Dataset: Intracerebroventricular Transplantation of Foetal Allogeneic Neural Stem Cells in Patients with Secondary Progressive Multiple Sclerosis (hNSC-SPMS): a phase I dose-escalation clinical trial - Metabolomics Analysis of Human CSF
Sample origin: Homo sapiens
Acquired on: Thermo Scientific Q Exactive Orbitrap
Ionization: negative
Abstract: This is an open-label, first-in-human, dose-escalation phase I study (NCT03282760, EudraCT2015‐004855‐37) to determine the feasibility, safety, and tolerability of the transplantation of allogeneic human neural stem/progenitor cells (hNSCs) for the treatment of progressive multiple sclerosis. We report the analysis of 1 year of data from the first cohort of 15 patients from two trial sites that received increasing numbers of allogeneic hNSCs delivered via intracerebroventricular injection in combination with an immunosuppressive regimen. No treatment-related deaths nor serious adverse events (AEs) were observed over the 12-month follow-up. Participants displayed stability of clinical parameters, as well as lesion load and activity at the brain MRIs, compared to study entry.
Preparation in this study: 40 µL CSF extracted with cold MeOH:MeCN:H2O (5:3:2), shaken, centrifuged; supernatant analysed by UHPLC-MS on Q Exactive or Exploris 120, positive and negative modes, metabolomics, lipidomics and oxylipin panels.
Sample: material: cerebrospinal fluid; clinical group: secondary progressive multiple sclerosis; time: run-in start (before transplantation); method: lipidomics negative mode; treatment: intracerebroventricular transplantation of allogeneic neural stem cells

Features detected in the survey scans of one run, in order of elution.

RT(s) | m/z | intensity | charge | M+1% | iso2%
3 | 245.1508 | 8.8e3 | - | - | -
4 | 156.1021 | 1.0e4 | - | - | -
4 | 191.1014 | 8.1e3 | - | - | -
4 | 242.1510 | 7.4e3 | - | - | -
5 | 200.1733 | 9.8e3 | - | - | -
5 | 172.0620 | 8.0e3 | - | - | -
5 | 230.1299 | 8.0e3 | - | - | -
5 | 180.8897 | 7.6e3 | - | - | -
5 | 519.1039 | 1.1e4 | - | - | -
5 | 281.1511 | 9.5e3 | - | - | -
5 | 152.0456 | 8.1e3 | - | - | -
6 | 298.1776 | 8.5e3 | - | - | -
6 | 230.0935 | 8.0e3 | - | - | -
6 | 241.8704 | 1.0e4 | - | - | -
6 | 184.1166 | 9.9e3 | - | - | -
6 | 209.8802 | 9.6e3 | - | - | -
6 | 298.9495 | 8.0e3 | - | - | -
7 | 242.1398 | 1.0e4 | - | - | -
7 | 276.1720 | 9.7e3 | - | - | -
7 | 151.0616 | 8.5e3 | - | - | -
7 | 226.1087 | 8.2e3 | - | - | -
7 | 189.1239 | 7.7e3 | - | - | -
7 | 190.8878 | 7.6e3 | - | - | -
7 | 183.1384 | 7.5e3 | - | - | -
7 | 246.1356 | 1.0e4 | - | - | -
7 | 241.0632 | 9.4e3 | - | - | -
7 | 303.1830 | 8.5e3 | - | - | -
8 | 277.1309 | 9.2e3 | - | - | -
8 | 270.2523 | 8.3e3 | - | - | -
8 | 163.8868 | 8.2e3 | - | - | -
8 | 225.1356 | 7.4e3 | - | - | -
8 | 221.0930 | 8.9e3 | - | - | -
11 | 554.7671 | 1.1e5 | - | - | -
14 | 354.7988 | 1.1e5 | - | - | -
14 | 476.7508 | 9.0e4 | - | - | -
14 | 573.1096 | 8.8e4 | - | - | -
14 | 398.9898 | 8.6e4 | - | - | -
15 | 220.8710 | 1.2e5 | - | - | -
15 | 580.6422 | 1.2e5 | - | - | -
15 | 642.5956 | 1.2e5 | - | - | -
15 | 530.6725 | 1.1e5 | - | - | -
15 | 632.6427 | 1.1e5 | - | - | -
15 | 608.5977 | 1.1e5 | - | - | -
15 | 500.7955 | 1.1e5 | - | - | -
15 | 288.9424 | 1.1e5 | - | - | -
15 | 544.6229 | 1.1e5 | - | - | -
15 | 376.8970 | 1.0e5 | - | - | -
15 | 612.6761 | 1.0e5 | - | - | -
15 | 360.8336 | 1.0e5 | - | - | -
15 | 748.6440 | 1.0e5 | - | - | -
15 | 668.6374 | 1.0e5 | - | - | -
15 | 204.9413 | 1.0e5 | - | - | -
15 | 442.8365 | 9.7e4 | - | - | -
15 | 508.7116 | 9.5e4 | - | - | -
15 | 682.8138 | 9.1e4 | - | - | -
15 | 282.7783 | 8.4e4 | - | - | -
16 | 640.7579 | 1.2e5 | - | - | -
16 | 582.7988 | 1.1e5 | - | - | -
16 | 558.7542 | 1.1e5 | - | - | -
16 | 474.9964 | 1.1e5 | - | - | -
16 | 304.8719 | 1.1e5 | - | - | -
16 | 264.8977 | 1.1e5 | - | - | -
16 | 794.7351 | 1.0e5 | - | - | -
16 | 710.7355 | 9.6e4 | - | - | -
16 | 770.6910 | 9.5e4 | - | - | -
16 | 716.7276 | 9.4e4 | - | - | -
16 | 664.8027 | 8.9e4 | - | - | -
16 | 772.6881 | 8.4e4 | - | - | -
16 | 666.5570 | 8.3e4 | - | - | -
16 | 320.8843 | 8.0e4 | - | - | -
18 | 594.7345 | 1.1e5 | - | - | -
18 | 506.9381 | 1.1e5 | - | - | -
18 | 628.8911 | 1.1e5 | - | - | -
18 | 276.8767 | 1.1e5 | - | - | -
18 | 414.8418 | 1.1e5 | - | - | -
18 | 316.8071 | 1.0e5 | - | - | -
18 | 536.7755 | 9.5e4 | - | - | -
18 | 630.8881 | 9.1e4 | - | - | -
18 | 478.8167 | 8.7e4 | - | - | -
18 | 332.8384 | 8.2e4 | - | - | -
18 | 282.9115 | 8.1e4 | - | - | -
18 | 470.8031 | 7.4e4 | - | - | -
19 | 239.0774 | 1.1e5 | - | - | -
19 | 256.8512 | 1.0e5 | - | - | -
19 | 391.0720 | 8.2e4 | - | - | -
20 | 936.9223 | 1.1e5 | - | - | -
20 | 460.9592 | 1.1e5 | - | - | -
20 | 624.9660 | 1.1e5 | - | - | -
20 | 594.8930 | 1.0e5 | - | - | -
20 | 596.9734 | 9.8e4 | - | - | -
20 | 378.9563 | 9.4e4 | - | - | -
20 | 734.9383 | 9.0e4 | - | - | -
20 | 568.8951 | 8.5e4 | - | - | -
20 | 673.0289 | 7.7e4 | - | - | -
22 | 676.8965 | 1.2e5 | - | - | -
22 | 648.9271 | 1.1e5 | - | - | -
22 | 512.8893 | 1.1e5 | - | - | -
22 | 649.0102 | 1.1e5 | - | - | -
22 | 514.9697 | 1.1e5 | - | - | -
22 | 566.9237 | 1.1e5 | - | - | -
